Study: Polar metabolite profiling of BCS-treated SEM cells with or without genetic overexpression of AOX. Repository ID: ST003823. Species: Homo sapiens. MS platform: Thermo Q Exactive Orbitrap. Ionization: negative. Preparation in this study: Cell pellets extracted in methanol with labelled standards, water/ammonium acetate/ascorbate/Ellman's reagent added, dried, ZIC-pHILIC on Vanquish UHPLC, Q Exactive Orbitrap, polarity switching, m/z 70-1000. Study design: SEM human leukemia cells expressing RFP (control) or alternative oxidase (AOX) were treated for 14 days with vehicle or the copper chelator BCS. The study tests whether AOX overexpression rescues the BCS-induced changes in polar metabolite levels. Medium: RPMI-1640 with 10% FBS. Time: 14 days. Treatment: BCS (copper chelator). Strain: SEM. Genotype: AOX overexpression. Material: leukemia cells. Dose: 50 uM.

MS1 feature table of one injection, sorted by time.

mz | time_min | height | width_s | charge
151.001 | 2.72 | 8.4e4 | 6 | -
130.017 | 2.72 | 8.4e4 | 20 | -
103.040 | 2.72 | 6.9e4 | 8 | -
271.228 | 2.72 | 6.2e4 | 10 | -
169.123 | 2.72 | 5.4e4 | 9 | -
179.000 | 2.74 | 5.2e5 | 69 | -
83.014 | 2.74 | 2.3e5 | 11 | -
179.057 | 2.74 | 2.1e5 | 15 | -
149.044 | 2.74 | 1.3e5 | 14 | -
284.956 | 2.74 | 8.5e4 | 15 | -
89.027 | 2.74 | 8.0e4 | 27 | -
113.024 | 2.74 | 7.6e4 | 26 | -
220.147 | 2.74 | 7.3e4 | 6 | -
178.924 | 2.74 | 7.2e4 | 9 | -
173.018 | 2.74 | 7.0e4 | 12 | -
435.033 | 2.74 | 5.9e4 | 15 | -
115.004 | 2.74 | 5.3e4 | 6 | -
499.924 | 2.74 | 5.2e4 | 5 | -
115.040 | 2.77 | 3.8e5 | 114 | -
143.071 | 2.77 | 3.1e5 | 87 | -
192.067 | 2.77 | 2.1e5 | 33 | -
260.034 | 2.77 | 2.1e5 | 9 | -
440.955 | 2.77 | 1.1e5 | 48 | -
155.108 | 2.77 | 7.8e4 | 9 | -
218.985 | 2.77 | 7.6e4 | 12 | -
154.087 | 2.77 | 6.9e4 | 32 | -
126.905 | 2.77 | 6.3e4 | 11 | -
145.014 | 2.77 | 6.2e4 | 8 | -
261.937 | 2.79 | 9.3e5 | 15 | -
128.009 | 2.79 | 2.9e5 | 15 | -
171.066 | 2.79 | 1.8e5 | 102 | -
413.942 | 2.79 | 1.3e5 | 16 | -
123.008 | 2.79 | 9.7e4 | 18 | -
96.977 | 2.79 | 8.0e4 | 12 | -
508.945 | 2.79 | 7.7e4 | 5 | -
137.940 | 2.79 | 7.0e4 | 39 | -
238.128 | 2.79 | 6.5e4 | 6 | -
126.012 | 2.82 | 8.0e5 | 17 | -
171.005 | 2.82 | 5.1e5 | 15 | -
173.002 | 2.82 | 1.5e5 | 17 | -
549.950 | 2.82 | 1.2e5 | 20 | -
116.014 | 2.82 | 1.0e5 | 6 | -
310.003 | 2.82 | 8.8e4 | 12 | -
389.986 | 2.82 | 7.8e4 | 20 | -
222.894 | 2.82 | 7.2e4 | 14 | -
223.134 | 2.82 | 6.9e4 | 9 | -
742.541 | 2.82 | 6.9e4 | 17 | -
258.921 | 2.82 | 6.8e4 | 6 | -
767.547 | 2.82 | 6.2e4 | 11 | -
429.022 | 2.84 | 8.7e4 | 15 | -
520.071 | 2.84 | 2.1e5 | 25 | -
200.002 | 2.84 | 1.1e5 | 18 | -
179.976 | 2.84 | 9.8e4 | 18 | -
151.998 | 2.84 | 7.7e4 | 48 | -
127.015 | 2.84 | 6.8e4 | 17 | -
262.940 | 2.84 | 6.8e4 | 16 | -
154.015 | 2.84 | 5.8e4 | 12 | -
86.025 | 2.84 | 5.6e4 | 20 | -
138.990 | 2.84 | 5.5e4 | 6 | -
194.007 | 2.84 | 5.2e4 | 23 | -
449.970 | 2.87 | 2.7e5 | 54 | -
178.929 | 2.87 | 2.5e5 | 26 | -
469.956 | 2.87 | 2.4e5 | 41 | -
135.002 | 2.87 | 2.1e5 | 59 | -
148.946 | 2.87 | 1.7e5 | 27 | -
223.980 | 2.87 | 1.4e5 | 57 | -
157.051 | 2.87 | 1.4e5 | 24 | -
166.040 | 2.87 | 1.1e5 | 18 | -
149.045 | 2.87 | 9.5e4 | 11 | -
221.082 | 2.87 | 8.2e4 | 9 | -
153.979 | 2.87 | 7.9e4 | 6 | -
117.056 | 2.87 | 7.0e4 | 12 | -
179.017 | 2.87 | 6.2e4 | 14 | -
136.017 | 2.87 | 5.2e4 | 11 | -
265.163 | 2.87 | 5.1e4 | 5 | -
260.028 | 2.89 | 4.6e5 | 21 | -
519.068 | 2.89 | 6.9e5 | 26 | -
122.007 | 2.89 | 5.2e5 | 42 | 1
120.009 | 2.89 | 4.0e5 | 64 | -
149.000 | 2.89 | 2.8e5 | 11 | -
222.973 | 2.89 | 1.4e5 | 32 | -
167.989 | 2.89 | 1.1e5 | 6 | -
151.005 | 2.89 | 1.1e5 | 33 | -
152.035 | 2.89 | 6.9e4 | 24 | -
244.985 | 2.89 | 6.0e4 | 5 | -
370.973 | 2.89 | 6.0e4 | 5 | -
195.004 | 2.92 | 4.9e5 | 82 | -
179.989 | 2.92 | 4.1e5 | 74 | -
148.989 | 2.92 | 2.8e5 | 17 | -
137.036 | 2.92 | 1.6e5 | 48 | -
484.927 | 2.92 | 1.5e5 | 39 | -
95.980 | 2.92 | 1.5e5 | 90 | -
470.949 | 2.92 | 1.4e5 | 29 | -
536.095 | 2.92 | 1.3e5 | 24 | 1
541.050 | 2.92 | 1.3e5 | 21 | 1
115.004 | 2.92 | 8.4e4 | 24 | -
424.962 | 2.92 | 6.4e4 | 23 | -
173.018 | 2.92 | 6.3e4 | 6 | -
468.953 | 2.94 | 1.1e6 | 45 | -
446.907 | 2.94 | 7.2e4 | 51 | -
122.995 | 2.95 | 4.0e5 | 74 | -
149.994 | 2.95 | 3.1e5 | 51 | -
577.123 | 2.95 | 1.5e5 | 19 | -
260.530 | 2.95 | 1.4e5 | 26 | -
225.981 | 2.95 | 1.1e5 | 26 | -
521.065 | 2.95 | 7.5e4 | 26 | -
123.902 | 2.95 | 7.3e4 | 17 | -
371.017 | 2.95 | 6.3e4 | 21 | -
223.070 | 2.95 | 5.9e4 | 15 | -
366.351 | 2.96 | 9.7e4 | 8 | 3
366.970 | 2.97 | 8.9e5 | 20 | -
190.054 | 2.97 | 2.4e5 | 20 | -
135.945 | 2.97 | 1.7e5 | 98 | -
442.932 | 2.97 | 1.5e5 | 23 | -
98.025 | 2.97 | 1.1e5 | 87 | -
750.550 | 2.97 | 1.1e5 | 12 | -
178.051 | 2.97 | 1.0e5 | 17 | -
194.987 | 2.97 | 8.9e4 | 21 | -
306.965 | 2.97 | 8.3e4 | 42 | -
163.985 | 2.97 | 8.2e4 | 29 | -
173.118 | 2.97 | 7.7e4 | 8 | -
450.970 | 2.97 | 6.9e4 | 45 | -
715.930 | 2.97 | 6.3e4 | 11 | -
239.140 | 2.97 | 5.9e4 | 6 | -
517.979 | 2.97 | 5.6e4 | 26 | -
224.978 | 3.00 | 9.4e5 | 54 | -
124.994 | 3.00 | 3.3e5 | 36 | -
148.023 | 3.00 | 2.4e5 | 68 | -
714.927 | 3.00 | 1.7e5 | 42 | -
121.983 | 3.00 | 1.3e5 | 48 | -
122.033 | 3.00 | 1.2e5 | 27 | -
133.087 | 3.00 | 1.1e5 | 27 | -
219.969 | 3.00 | 9.3e4 | 50 | -
127.040 | 3.00 | 6.9e4 | 8 | -
167.038 | 3.00 | 6.8e4 | 6 | -
118.030 | 3.00 | 5.9e4 | 11 | -
221.155 | 3.00 | 5.8e4 | 6 | -
221.022 | 3.00 | 5.6e4 | 8 | -
172.106 | 3.00 | 5.4e4 | 9 | -
353.049 | 3.02 | 7.3e5 | 14 | -
162.993 | 3.02 | 1.8e5 | 41 | -
122.002 | 3.05 | 4.3e5 | 74 | -
148.988 | 3.05 | 3.2e5 | 12 | -
179.055 | 3.05 | 2.7e5 | 20 | -
149.042 | 3.05 | 1.8e5 | 15 | -
354.053 | 3.05 | 1.8e5 | 9 | -
533.992 | 3.05 | 1.5e5 | 11 | -
180.999 | 3.05 | 1.2e5 | 11 | -
199.982 | 3.05 | 9.5e4 | 14 | -
218.985 | 3.05 | 8.0e4 | 20 | -
116.014 | 3.05 | 7.0e4 | 9 | -
221.082 | 3.05 | 5.9e4 | 3 | -
194.006 | 3.05 | 5.4e4 | 12 | -
408.004 | 3.05 | 5.2e4 | 24 | -
492.876 | 3.07 | 1.6e5 | 33 | -
500.920 | 3.07 | 1.1e5 | 44 | -
159.103 | 3.07 | 9.7e4 | 30 | -
117.056 | 3.07 | 8.7e4 | 9 | -
116.035 | 3.07 | 8.4e4 | 17 | -
143.035 | 3.07 | 6.9e4 | 12 | -
397.947 | 3.10 | 3.6e5 | 22 | -
178.930 | 3.10 | 2.0e5 | 6 | -
415.007 | 3.10 | 2.0e5 | 17 | -
368.966 | 3.10 | 8.5e4 | 18 | -
155.071 | 3.10 | 8.0e4 | 11 | -
165.988 | 3.10 | 7.1e4 | 8 | -
174.997 | 3.10 | 6.8e4 | 11 | -
522.853 | 3.10 | 6.6e4 | 18 | -
227.129 | 3.10 | 6.5e4 | 5 | -
192.012 | 3.10 | 6.1e4 | 24 | -
407.002 | 3.12 | 3.0e5 | 24 | -
490.881 | 3.12 | 6.2e5 | 51 | -
178.984 | 3.12 | 4.5e5 | 9 | -
742.955 | 3.12 | 9.3e4 | 21 | -
220.147 | 3.12 | 7.3e4 | 5 | -
135.045 | 3.12 | 7.0e4 | 18 | -
127.004 | 3.12 | 5.7e4 | 12 | -
348.978 | 3.15 | 1.1e5 | 5 | -
726.865 | 3.15 | 9.7e4 | 6 | -
199.134 | 3.15 | 9.1e4 | 15 | -
346.981 | 3.15 | 7.8e4 | 11 | -
139.994 | 3.15 | 6.3e4 | 6 | -
370.972 | 3.15 | 6.0e4 | 9 | -
466.988 | 3.15 | 5.9e4 | 15 | -
481.894 | 3.15 | 5.8e4 | 5 | -
121.033 | 3.15 | 5.4e4 | 8 | -
173.118 | 3.15 | 5.4e4 | 8 | -
149.005 | 3.15 | 5.1e4 | 6 | -
366.351 | 3.17 | 1.7e5 | 6 | -
367.017 | 3.17 | 1.1e5 | 6 | -
153.992 | 3.17 | 2.5e5 | 8 | -
178.928 | 3.17 | 2.1e5 | 11 | -
148.946 | 3.17 | 1.4e5 | 14 | -
212.002 | 3.17 | 1.1e5 | 35 | -
222.993 | 3.17 | 1.1e5 | 9 | -
130.017 | 3.17 | 1.0e5 | 14 | -
434.070 | 3.17 | 9.7e4 | 47 | -
521.991 | 3.17 | 9.5e4 | 17 | -
138.990 | 3.17 | 7.1e4 | 8 | -
227.129 | 3.17 | 6.2e4 | 5 | -
222.893 | 3.17 | 5.8e4 | 6 | -
482.887 | 3.17 | 5.7e4 | 9 | -
480.891 | 3.19 | 1.8e5 | 21 | -
110.991 | 3.20 | 7.5e5 | 8 | -
103.040 | 3.20 | 9.4e4 | 9 | -
297.244 | 3.20 | 6.8e4 | 5 | -
431.030 | 3.20 | 6.1e4 | 9 | -
313.079 | 3.20 | 5.2e4 | 5 | -
178.984 | 3.22 | 4.6e5 | 18 | -
383.966 | 3.22 | 2.3e5 | 21 | -
129.030 | 3.22 | 1.2e5 | 23 | -
135.971 | 3.22 | 1.1e5 | 8 | -
169.098 | 3.22 | 8.5e4 | 11 | -
114.020 | 3.22 | 6.5e4 | 12 | -
223.134 | 3.22 | 5.2e4 | 3 | -
378.988 | 3.25 | 5.3e5 | 19 | -
186.114 | 3.25 | 2.7e5 | 27 | -
322.980 | 3.25 | 1.9e5 | 21 | -
228.205 | 3.25 | 8.4e4 | 6 | -
452.968 | 3.25 | 6.2e4 | 3 | -
384.969 | 3.25 | 5.2e4 | 9 | -
227.129 | 3.25 | 5.1e4 | 5 | -
131.035 | 3.27 | 1.7e5 | 89 | -
130.023 | 3.27 | 7.9e4 | 7 | -
370.930 | 3.27 | 5.9e4 | 8 | -
243.160 | 3.27 | 5.5e4 | 14 | -
458.842 | 3.29 | 8.2e4 | 14 | -
167.994 | 3.30 | 6.0e5 | 15 | -
672.910 | 3.30 | 1.5e5 | 9 | -
694.895 | 3.30 | 8.4e4 | 11 | -
290.979 | 3.32 | 3.5e5 | 21 | 1
170.009 | 3.32 | 8.1e5 | 16 | -
178.999 | 3.32 | 4.0e5 | 50 | -
204.981 | 3.32 | 3.2e5 | 12 | -
426.961 | 3.32 | 2.8e5 | 6 | -
138.968 | 3.32 | 2.0e5 | 9 | -
81.046 | 3.32 | 1.3e5 | 89 | -
137.997 | 3.32 | 1.3e5 | 7 | -
248.080 | 3.32 | 1.1e5 | 4 | -
287.997 | 3.32 | 1.0e5 | 13 | -
150.998 | 3.32 | 1.0e5 | 7 | -
96.999 | 3.32 | 8.4e4 | 10 | -
225.149 | 3.32 | 6.2e4 | 4 | -
320.973 | 3.35 | 3.2e5 | 14 | -
448.920 | 3.35 | 3.1e5 | 20 | -
321.965 | 3.35 | 2.1e5 | 12 | -
96.977 | 3.35 | 1.2e5 | 6 | -
307.212 | 3.35 | 8.8e4 | 3 | -
143.035 | 3.35 | 8.4e4 | 7 | -
163.076 | 3.35 | 7.5e4 | 6 | -
464.991 | 3.35 | 7.3e4 | 10 | -
271.228 | 3.35 | 6.2e4 | 3 | -
464.893 | 3.35 | 5.7e4 | 12 | -
288.015 | 3.37 | 5.8e4 | 6 | -
398.997 | 3.37 | 5.3e4 | 24 | -
216.933 | 3.37 | 4.4e5 | 28 | -
161.009 | 3.37 | 3.6e5 | 15 | -
398.002 | 3.37 | 2.3e5 | 23 | -
164.035 | 3.37 | 1.4e5 | 6 | -
149.042 | 3.37 | 1.4e5 | 24 | -
133.087 | 3.37 | 1.1e5 | 6 | -
166.041 | 3.37 | 1.0e5 | 21 | -
379.991 | 3.37 | 9.2e4 | 18 | -
449.922 | 3.37 | 7.8e4 | 12 | -
466.988 | 3.37 | 5.8e4 | 4 | -
413.959 | 3.39 | 1.5e5 | 16 | -
122.007 | 3.40 | 4.7e5 | 30 | -
153.988 | 3.40 | 2.2e5 | 6 | -
74.991 | 3.40 | 1.8e5 | 19 | -
106.995 | 3.40 | 1.6e5 | 10 | -
491.883 | 3.40 | 1.4e5 | 45 | -
177.092 | 3.40 | 1.1e5 | 9 | -
125.997 | 3.40 | 1.1e5 | 9 | -
170.980 | 3.40 | 1.0e5 | 7 | -
250.144 | 3.40 | 8.1e4 | 4 | -
135.030 | 3.42 | 5.2e5 | 108 | -
179.055 | 3.42 | 2.5e5 | 16 | -
184.952 | 3.42 | 2.1e5 | 10 | -
71.014 | 3.42 | 1.6e5 | 13 | -
163.062 | 3.42 | 1.3e5 | 90 | -
159.066 | 3.42 | 1.2e5 | 92 | -
553.940 | 3.42 | 9.9e4 | 7 | -
426.826 | 3.44 | 7.0e4 | 6 | -
876.869 | 3.45 | 4.6e5 | 19 | -
462.901 | 3.45 | 2.6e5 | 29 | -
94.996 | 3.45 | 2.5e5 | 9 | -
392.986 | 3.45 | 2.4e5 | 31 | -
908.840 | 3.45 | 1.9e5 | 4 | -
276.980 | 3.45 | 1.2e5 | 7 | -
127.076 | 3.45 | 1.1e5 | 9 | -
427.916 | 3.47 | 2.8e5 | 6 | -
209.003 | 3.47 | 5.3e5 | 55 | -
552.934 | 3.47 | 3.2e5 | 12 | -
186.965 | 3.47 | 2.8e5 | 6 | -
886.858 | 3.47 | 2.7e5 | 21 | -
414.919 | 3.47 | 1.8e5 | 16 | -
877.871 | 3.47 | 1.6e5 | 7 | -
126.990 | 3.47 | 1.6e5 | 7 | -
151.001 | 3.47 | 1.6e5 | 19 | -
136.040 | 3.47 | 1.5e5 | 9 | -
404.930 | 3.47 | 1.4e5 | 22 | -
248.080 | 3.47 | 1.4e5 | 6 | -
224.986 | 3.47 | 1.3e5 | 9 | -
81.046 | 3.47 | 1.1e5 | 10 | -
341.957 | 3.47 | 7.7e4 | 10 | -
368.975 | 3.47 | 7.7e4 | 4 | -
426.860 | 3.49 | 2.3e5 | 6 | -
427.182 | 3.49 | 1.9e5 | 3 | -
184.952 | 3.50 | 3.4e5 | 9 | -
148.988 | 3.50 | 2.5e5 | 6 | -
149.993 | 3.50 | 2.5e5 | 10 | -
379.007 | 3.50 | 2.3e5 | 25 | -
178.928 | 3.50 | 2.0e5 | 19 | -
199.948 | 3.50 | 1.8e5 | 15 | -
124.012 | 3.50 | 1.5e5 | 6 | -
152.938 | 3.50 | 1.4e5 | 7 | -
199.098 | 3.50 | 1.3e5 | 6 | -
151.963 | 3.52 | 7.9e5 | 46 | -
856.885 | 3.52 | 4.1e5 | 18 | -
168.966 | 3.52 | 3.9e5 | 33 | -
367.971 | 3.52 | 3.4e5 | 32 | -
113.960 | 3.52 | 2.3e5 | 10 | -
878.866 | 3.52 | 2.0e5 | 7 | -
95.980 | 3.52 | 1.6e5 | 7 | -
155.988 | 3.52 | 1.2e5 | 10 | -
855.891 | 3.55 | 4.5e5 | 18 | -
220.019 | 3.55 | 3.2e5 | 15 | -
184.968 | 3.55 | 2.9e5 | 13 | -
520.963 | 3.55 | 2.2e5 | 10 | -
230.962 | 3.55 | 2.2e5 | 3 | -
87.009 | 3.55 | 2.1e5 | 103 | -
275.987 | 3.55 | 1.8e5 | 16 | -
400.949 | 3.55 | 1.4e5 | 13 | -
263.955 | 3.55 | 6.5e4 | 4 | -
430.941 | 3.57 | 4.5e5 | 9 | -
143.966 | 3.57 | 1.8e5 | 9 | -
83.991 | 3.57 | 1.6e5 | 9 | -
98.025 | 3.57 | 1.5e5 | 9 | -
294.960 | 3.59 | 1.2e6 | 35 | -
430.930 | 3.59 | 1.1e6 | 38 | -
152.971 | 3.59 | 1.1e6 | 38 | -
274.984 | 3.59 | 8.7e5 | 27 | -
844.898 | 3.59 | 5.4e5 | 10 | -
184.969 | 3.59 | 3.8e5 | 13 | -
190.970 | 3.59 | 2.6e5 | 15 | -
191.020 | 3.59 | 2.5e5 | 25 | -
207.995 | 3.59 | 2.5e5 | 60 | -
308.960 | 3.59 | 1.8e5 | 10 | -
340.953 | 3.61 | 7.0e5 | 24 | -
248.973 | 3.62 | 6.3e5 | 88 | -
106.736 | 3.62 | 3.5e5 | 24 | -
825.913 | 3.62 | 2.6e5 | 7 | -
335.947 | 3.64 | 1.6e5 | 13 | -
111.009 | 3.64 | 8.8e5 | 15 | -
260.923 | 3.64 | 5.0e5 | 31 | -
94.996 | 3.64 | 4.7e5 | 13 | -
150.986 | 3.64 | 4.7e5 | 21 | -
220.179 | 3.64 | 4.4e5 | 8 | -
76.970 | 3.64 | 2.8e5 | 109 | -
126.986 | 3.64 | 2.4e5 | 9 | -
153.007 | 3.67 | 7.7e5 | 35 | -
101.024 | 3.67 | 7.3e5 | 12 | -
166.054 | 3.67 | 6.2e5 | 132 | -
229.954 | 3.67 | 5.0e5 | 24 | -
85.029 | 3.67 | 3.7e5 | 37 | -
153.039 | 3.67 | 2.3e5 | 6 | -
212.965 | 3.69 | 4.4e5 | 7 | -
73.029 | 3.69 | 4.1e5 | 10 | -
427.172 | 3.69 | 3.8e5 | 4 | -
295.964 | 3.69 | 2.6e5 | 4 | -
87.996 | 3.69 | 2.4e5 | 7 | -
395.185 | 3.71 | 6.2e5 | 3 | -
426.891 | 3.71 | 5.3e5 | 6 | -
366.974 | 3.71 | 3.9e5 | 7 | -
187.960 | 3.72 | 4.1e5 | 18 | -
261.958 | 3.74 | 9.1e5 | 13 | -
812.923 | 3.74 | 6.4e5 | 13 | -
139.963 | 3.74 | 5.2e5 | 15 | -
290.957 | 3.74 | 3.9e5 | 4 | -
258.098 | 3.76 | 4.6e5 | 8 | -
185.960 | 3.77 | 9.9e5 | 26 | -
153.988 | 3.77 | 8.8e5 | 6 | -
339.961 | 3.77 | 6.7e5 | 26 | -
167.988 | 3.77 | 5.2e5 | 27 | -
106.994 | 3.77 | 2.5e5 | 12 | -
94.996 | 3.79 | 9.9e5 | 6 | -
128.964 | 3.81 | 9.1e5 | 28 | -
235.977 | 3.86 | 8.4e5 | 8 | -
87.996 | 3.86 | 8.2e5 | 10 | -
136.004 | 3.89 | 1.1e6 | 37 | -
106.996 | 3.89 | 1.1e6 | 16 | -
154.996 | 3.89 | 1.0e6 | 10 | -
156.966 | 3.89 | 6.8e5 | 9 | -
396.175 | 3.89 | 5.2e5 | 6 | -
88.106 | 3.89 | 4.9e5 | 6 | -
173.006 | 3.91 | 7.7e5 | 7 | -
241.974 | 3.91 | 6.0e5 | 9 | -
307.127 | 3.91 | 4.1e5 | 4 | -
618.958 | 3.93 | 6.1e5 | 20 | -
228.997 | 3.94 | 8.8e5 | 4 | -
